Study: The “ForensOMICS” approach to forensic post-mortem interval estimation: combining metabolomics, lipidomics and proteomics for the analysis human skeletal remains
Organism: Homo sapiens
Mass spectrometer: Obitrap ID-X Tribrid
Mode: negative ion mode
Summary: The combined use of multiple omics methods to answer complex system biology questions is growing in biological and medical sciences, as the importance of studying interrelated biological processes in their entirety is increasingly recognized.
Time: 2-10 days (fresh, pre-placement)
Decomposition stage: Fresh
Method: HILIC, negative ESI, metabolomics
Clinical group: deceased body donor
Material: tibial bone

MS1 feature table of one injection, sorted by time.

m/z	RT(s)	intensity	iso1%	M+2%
935.705	611	3.9e4	78	-
742.654	611	3.7e4	58	-
738.575	612	4.3e4	-	-
716.536	612	3.8e4	-	-
810.574	612	5.7e4	44	-
816.591	612	4.7e4	63	-
980.780	613	7.1e4	-	-
803.598	613	6.9e4	56	-
370.242	613	3.2e4	-	-
746.595	613	2.9e4	-	-
506.859	613	2.9e4	-	-
588.895	614	5.1e4	-	-
909.686	614	4.7e4	-	-
570.843	614	4.5e4	-	-
993.752	614	3.5e4	-	-
939.721	614	3.1e4	-	-
438.872	614	3.0e4	-	-
492.896	614	2.9e4	-	-
953.760	615	8.2e4	74	-
572.849	615	5.9e4	-	-
881.704	615	3.0e4	-	-
971.752	615	4.3e4	66	-
578.866	615	3.8e4	-	-
827.583	615	2.9e4	-	-
712.836	616	4.2e4	-	-
718.853	616	3.6e4	-	-
504.862	616	7.7e4	-	-
638.831	616	3.7e4	-	-
482.331	616	3.7e4	-	-
644.848	617	8.3e4	-	-
442.892	617	7.4e4	-	-
412.121	617	5.0e4	-	-
566.832	617	4.0e4	-	-
1037.818	617	1.1e5	66	25
436.875	617	9.6e4	-	-
650.865	617	6.6e4	-	-
869.630	617	4.6e4	64	-
439.281	617	4.6e4	-	-
964.783	617	4.5e4	47	-
938.770	618	5.8e4	30	-
510.879	618	5.5e4	-	-
782.685	618	4.5e4	46	-
640.836	618	3.8e4	-	-
377.242	618	3.4e4	-	-
526.847	618	3.4e4	-	-
509.350	618	3.3e4	-	-
1063.832	618	3.1e4	-	-
897.692	619	1.4e5	70	53
446.261	620	5.0e4	-	-
1047.710	620	4.4e4	73	-
704.653	623	8.5e4	56	-
710.619	624	8.1e4	-	-
927.712	624	6.9e4	-	-
832.655	624	3.2e4	-	-
1015.813	624	3.1e4	-	-
1102.874	625	1.2e5	-	-
726.659	625	7.5e4	36	-
1061.827	625	6.2e4	-	-
1027.739	625	4.5e4	-	-
1192.924	625	4.3e4	-	-
731.594	625	3.4e4	-	-
866.589	625	1.2e5	54	26
895.578	625	7.0e4	77	-
823.540	625	6.9e4	-	-
756.669	625	6.6e4	65	-
798.508	625	6.3e4	-	-
1073.727	625	4.8e4	-	-
998.685	625	4.6e4	-	-
1120.885	625	4.4e4	-	-
1086.746	625	4.3e4	-	-
937.762	626	7.4e4	-	-
692.617	626	7.3e4	48	-
1044.699	626	7.2e4	-	-
759.613	626	5.3e4	-	-
1017.707	626	4.3e4	-	-
735.542	626	3.8e4	67	-
1011.714	626	3.1e4	-	-
788.640	627	1.3e5	46	-
752.591	627	1.0e5	41	52
668.609	627	8.3e4	57	42
778.593	627	5.6e4	43	-
915.605	627	3.6e4	-	-
1062.830	627	3.5e4	-	-
982.676	627	3.5e4	-	-
1028.741	627	2.9e4	-	-
1002.651	627	2.9e4	81	-
975.742	627	1.2e5	-	-
760.611	627	1.1e5	55	-
979.672	627	1.1e5	-	-
830.607	627	1.1e5	49	-
699.839	627	9.4e4	-	-
728.554	627	7.5e4	46	84
942.808	627	7.1e4	78	-
860.697	627	6.3e4	74	-
1119.882	627	4.7e4	-	-
738.657	627	4.2e4	-	-
717.565	627	3.3e4	-	-
724.645	627	3.2e4	-	-
746.596	627	3.1e4	-	-
865.586	628	1.4e5	-	-
707.609	628	8.0e4	40	-
689.481	628	7.5e4	62	-
747.597	628	5.0e4	-	-
908.640	628	3.6e4	-	-
793.608	629	6.2e4	-	-
777.589	629	6.1e4	-	-
820.581	629	4.9e4	-	-
1191.922	629	4.6e4	-	-
1008.897	629	4.5e4	-	-
835.651	629	4.0e4	-	-
940.627	629	3.9e4	-	-
1149.874	629	3.0e4	107	-
502.856	629	3.0e4	-	-
1021.824	630	8.2e4	92	-
757.460	630	7.4e4	-	-
957.646	630	4.3e4	-	-
677.549	632	9.9e4	50	-
692.653	632	6.7e4	50	-
918.744	632	5.2e4	-	-
910.721	633	4.1e4	-	-
917.741	634	9.0e4	-	-
937.724	634	4.6e4	50	60
666.638	634	4.2e4	53	-
944.759	634	1.1e5	-	-
766.690	636	5.4e4	55	-
489.284	636	4.6e4	-	-
637.321	636	3.2e4	-	-
948.754	637	9.9e4	-	-
945.763	637	4.2e4	-	-
993.771	637	3.2e4	71	-
973.767	637	5.5e4	70	-
686.619	638	1.4e5	61	40
810.624	638	4.0e4	-	-
424.909	638	3.5e4	-	-
713.638	638	3.4e4	-	-
764.637	638	3.2e4	46	-
675.388	638	3.1e4	-	-
740.674	639	7.5e4	49	-
968.758	640	3.6e4	-	-
910.736	640	5.2e4	-	-
458.860	640	4.0e4	-	-
899.707	640	3.3e4	91	69
770.685	640	3.2e4	57	-
937.757	641	1.2e5	-	-
692.653	641	5.2e4	54	-
926.726	643	1.4e5	86	-
725.638	643	6.1e4	66	-
776.635	643	5.3e4	48	-
839.614	643	3.8e4	-	-
377.242	644	3.2e4	-	-
1002.757	645	2.9e4	77	-
797.506	646	8.8e4	-	-
928.725	646	6.1e4	-	-
938.759	647	3.3e4	-	-
1011.782	648	1.4e5	64	-
1001.751	648	3.0e4	-	-
1075.744	650	3.2e4	69	-
884.600	650	2.9e4	-	-
832.563	651	1.2e5	-	-
918.744	652	2.9e4	-	-
877.551	653	1.0e5	80	35
1013.792	653	5.0e4	-	-
844.736	653	4.9e4	-	-
833.562	653	5.4e4	-	-
754.690	653	4.3e4	-	-
883.598	653	3.7e4	-	-
377.242	653	3.0e4	-	-
710.664	654	5.0e4	48	-
784.700	655	5.9e4	56	-
967.755	655	4.8e4	-	-
845.740	655	3.1e4	-	-
846.633	655	2.9e4	-	-
670.625	655	5.1e4	-	-
774.672	656	3.3e4	58	-
492.896	656	3.3e4	-	-
706.669	657	4.1e4	50	-
757.544	657	3.4e4	-	-
739.654	658	6.0e4	58	-
790.651	658	3.6e4	58	-
799.505	658	3.5e4	-	-
712.835	659	8.6e4	16	-
945.771	659	5.4e4	-	-
946.775	662	3.0e4	-	-
969.770	663	6.7e4	48	-
784.692	664	3.4e4	53	-
794.721	665	6.7e4	46	25
694.669	665	4.1e4	57	-
820.736	666	1.1e5	56	21
506.859	666	4.7e4	-	-
684.337	666	4.2e4	-	-
810.707	666	3.8e4	58	59
774.804	666	3.2e4	-	-
698.793	666	3.9e4	-	-
531.370	666	3.0e4	-	-
954.757	667	4.5e4	74	47
532.864	668	3.1e4	-	-
964.785	668	8.8e4	-	-
768.705	668	8.6e4	-	-
724.679	668	5.5e4	56	-
770.793	668	4.0e4	-	-
644.848	669	1.1e5	-	-
758.676	669	3.5e4	46	-
836.722	670	6.2e4	71	49
828.584	670	4.5e4	-	-
570.842	670	4.4e4	-	-
769.709	670	3.6e4	-	-
444.889	670	3.6e4	42	-
484.328	670	3.0e4	-	-
632.806	670	2.9e4	-	-
990.795	673	3.8e4	46	-
466.300	673	3.0e4	-	-
780.822	674	4.8e4	-	-
500.848	674	4.4e4	-	-
1078.838	674	3.0e4	-	-
409.289	675	3.9e4	-	-
477.341	675	2.9e4	-	-
708.824	675	6.7e4	-	-
438.872	675	5.1e4	-	-
441.279	675	3.5e4	-	-
509.350	675	3.3e4	-	-
488.321	675	2.9e4	-	-
394.261	677	9.1e4	-	-
370.242	677	4.8e4	-	-
776.810	677	4.5e4	-	-
606.321	677	4.5e4	-	-
673.391	677	3.0e4	-	-
439.281	677	8.3e4	-	-
638.830	677	4.9e4	-	-
871.631	677	4.6e4	-	-
993.636	677	3.4e4	-	-
662.823	677	3.2e4	-	-
820.736	678	5.7e4	-	-
574.847	678	4.1e4	-	-
714.840	678	3.1e4	-	-
827.583	678	7.5e4	-	-
498.845	678	6.2e4	-	-
909.677	679	1.4e5	-	-
911.677	679	9.0e4	-	-
846.752	679	8.1e4	-	-
855.557	679	5.4e4	63	-
656.882	679	3.8e4	-	-
440.284	679	3.5e4	-	-
720.407	679	3.4e4	54	-
837.727	679	3.2e4	49	-
826.586	680	8.7e4	-	-
823.615	680	7.7e4	51	-
987.692	680	4.8e4	-	-
808.736	680	3.6e4	81	-
836.722	680	3.4e4	-	-
530.865	680	3.2e4	-	-
821.740	680	3.2e4	-	-
1091.843	680	2.9e4	-	-
894.649	680	6.0e4	-	-
991.636	680	4.3e4	77	-
945.644	681	9.4e4	57	-
910.679	681	9.3e4	-	-
648.368	681	7.2e4	50	56
834.754	681	5.6e4	55	29
997.682	681	5.5e4	-	-
847.755	681	5.4e4	-	-
903.597	681	4.4e4	-	-
1092.846	681	3.3e4	72	-
916.669	681	2.9e4	88	-
902.574	681	2.9e4	-	-
825.583	681	1.4e5	-	-
919.596	681	1.2e5	56	37
822.610	681	1.0e5	-	-
895.652	681	5.6e4	-	-
944.620	681	5.1e4	-	-
936.696	681	4.0e4	-	-
845.633	681	3.8e4	-	-
988.695	681	3.4e4	38	-
1034.676	681	3.4e4	-	-
483.326	683	9.3e4	-	-
912.678	683	4.8e4	-	-
782.720	683	4.3e4	-	-
812.731	683	3.2e4	-	-
594.835	684	3.3e4	-	-
464.876	685	3.5e4	-	-
447.907	685	3.1e4	-	-
750.695	686	3.1e4	-	-
370.885	688	5.3e4	-	-
526.848	688	3.6e4	-	-
376.902	689	4.2e4	-	-
515.894	689	3.0e4	-	-
362.871	690	3.0e4	-	-
436.875	692	1.3e5	8	-
812.723	692	2.9e4	80	-
364.876	693	4.1e4	-	-
838.738	693	4.4e4	69	51
796.736	696	4.2e4	56	-
874.783	696	3.7e4	55	-
752.711	697	3.3e4	70	-
510.879	700	1.0e5	-	-
432.862	700	3.8e4	-	-
358.859	700	3.7e4	-	-
630.807	703	4.5e4	-	-
786.840	703	3.9e4	-	-
698.794	703	3.8e4	-	-
564.818	703	3.3e4	-	-
704.808	703	3.2e4	-	-
827.583	703	8.5e4	-	-
844.631	703	5.0e4	71	-
409.289	703	4.3e4	-	-
636.821	703	3.9e4	-	-
441.278	703	3.6e4	-	-
428.843	703	3.0e4	-	-
377.242	703	2.9e4	-	-
508.347	704	8.9e4	-	-
822.610	704	7.9e4	78	-
517.297	704	7.1e4	34	-
578.866	704	7.0e4	-	-
726.384	704	5.8e4	-	-
831.652	704	4.8e4	-	-
832.563	704	4.2e4	-	-
991.636	704	4.1e4	81	-
944.620	704	3.9e4	-	-
642.834	704	3.8e4	-	-
844.798	704	2.9e4	-	-
576.861	704	1.4e5	-	-
650.865	704	1.1e5	-	-
945.644	704	7.9e4	71	-
482.331	704	7.7e4	-	-
566.832	704	7.5e4	-	-
706.817	704	4.8e4	-	-
848.669	704	4.1e4	-	-
1087.748	704	3.7e4	-	-
904.601	704	3.5e4	-	-
512.876	704	3.0e4	-	-
572.849	705	1.1e5	-	-
826.586	705	8.3e4	-	-
588.895	705	7.6e4	-	-
562.820	705	5.6e4	-	-
411.268	705	5.6e4	28	50
702.807	705	5.3e4	-	-
799.591	705	5.2e4	39	-
936.696	705	3.8e4	67	-
988.696	705	3.7e4	-	-
1050.799	705	3.6e4	54	-
496.831	705	3.6e4	-	-
1034.674	705	3.1e4	-	-
839.614	705	3.0e4	-	-
857.556	705	3.0e4	-	-
1092.846	705	2.9e4	-	-
877.554	705	2.9e4	60	-
368.245	706	1.3e5	-	-
640.836	706	8.6e4	-	-
977.757	706	8.4e4	79	-
919.596	706	6.5e4	70	34
912.678	706	6.4e4	-	-
484.328	706	3.6e4	-	-
824.620	706	3.5e4	55	-
852.602	706	3.0e4	-	-
580.863	706	3.0e4	-	-
909.677	706	1.2e5	85	74
894.649	706	8.0e4	63	-
848.767	706	7.6e4	63	-
770.793	706	3.7e4	-	-
822.751	706	3.2e4	-	-
838.739	706	2.9e4	77	-
718.853	707	6.9e4	-	-
825.583	707	1.4e5	-	-
903.598	707	4.4e4	-	-
776.810	707	3.9e4	-	-
1077.835	707	3.9e4	-	-
947.648	707	3.0e4	-	-
979.758	709	5.4e4	57	-
828.584	709	4.0e4	-	-
855.557	709	3.7e4	-	-
675.388	709	2.9e4	-	-
504.862	709	1.3e5	12	-
520.908	709	1.2e5	-	-
755.543	709	5.5e4	-	-
430.858	709	5.1e4	-	-
916.669	709	3.7e4	-	-
377.299	709	3.0e4	-	-
999.685	709	3.0e4	-	-
634.819	710	7.2e4	-	-
987.692	710	3.8e4	-	-
646.853	710	4.9e4	-	-
649.370	710	4.2e4	-	-
473.253	710	4.0e4	-	-
709.361	710	3.7e4	-	-
462.877	710	3.2e4	-	-
568.834	711	4.8e4	-	-
374.905	711	1.1e5	-	-
494.833	711	4.9e4	-	-
442.892	712	1.1e5	-	-
426.846	712	4.1e4	-	-
362.939	714	5.0e4	-	-
850.783	720	3.0e4	54	22
780.741	726	3.2e4	50	-
566.832	727	7.3e4	-	-
376.902	727	3.6e4	-	-
498.845	727	6.2e4	-	-
1027.686	728	3.0e4	-	-
562.820	728	4.7e4	-	-
786.840	729	4.0e4	-	-
712.835	730	6.6e4	-	-
708.824	730	6.2e4	-	-
